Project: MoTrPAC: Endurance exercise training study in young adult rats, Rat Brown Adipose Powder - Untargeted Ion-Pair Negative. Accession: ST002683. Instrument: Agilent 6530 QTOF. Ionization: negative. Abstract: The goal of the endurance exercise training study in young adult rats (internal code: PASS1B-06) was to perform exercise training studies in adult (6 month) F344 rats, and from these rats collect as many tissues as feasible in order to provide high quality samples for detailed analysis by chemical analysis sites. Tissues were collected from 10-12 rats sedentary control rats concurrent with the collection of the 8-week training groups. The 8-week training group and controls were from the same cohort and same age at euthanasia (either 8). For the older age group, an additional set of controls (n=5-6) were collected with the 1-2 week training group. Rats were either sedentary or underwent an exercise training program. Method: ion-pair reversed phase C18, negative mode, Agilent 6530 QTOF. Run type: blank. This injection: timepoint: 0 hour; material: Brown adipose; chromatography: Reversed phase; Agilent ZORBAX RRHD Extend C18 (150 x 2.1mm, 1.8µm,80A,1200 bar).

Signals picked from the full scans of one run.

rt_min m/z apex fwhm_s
12.42 990.724 3.7e3 65
12.42 415.016 1.9e3 11
12.42 503.033 1.6e3 12
12.44 463.020 2.9e3 22
12.44 433.012 2.0e3 13
12.46 1009.102 3.5e3 7
12.46 754.170 2.5e3 4
12.46 305.022 2.0e3 17
12.46 571.037 2.0e3 8
12.46 1088.062 1.9e3 6
12.46 1003.087 1.9e3 6
12.46 1173.041 1.9e3 6
12.46 346.296 1.7e3 20
12.46 475.026 1.6e3 21
12.46 429.021 1.5e3 11
12.46 539.038 1.5e3 14
12.47 1094.080 3.4e3 6
12.47 748.154 2.8e3 5
12.47 833.131 2.2e3 7
12.47 918.108 2.2e3 6
12.47 839.146 2.2e3 6
12.47 603.031 1.7e3 6
12.47 389.006 1.6e3 7
12.49 1179.055 2.9e3 7
12.49 457.029 2.0e3 7
12.51 309.000 2.1e3 13
12.51 341.005 2.1e3 33
12.51 496.024 1.6e3 12
12.52 441.017 1.7e3 22
12.52 383.015 1.7e3 25
12.56 100.934 4.1e3 22
12.56 1075.702 3.3e3 48
12.56 423.010 3.2e3 14
12.56 435.015 2.1e3 17
12.56 555.026 2.0e3 15
12.56 557.038 1.8e3 8
12.56 1116.979 1.5e3 50
12.57 493.019 1.7e3 6
12.57 687.034 1.5e3 8
12.59 294.987 3.6e3 7
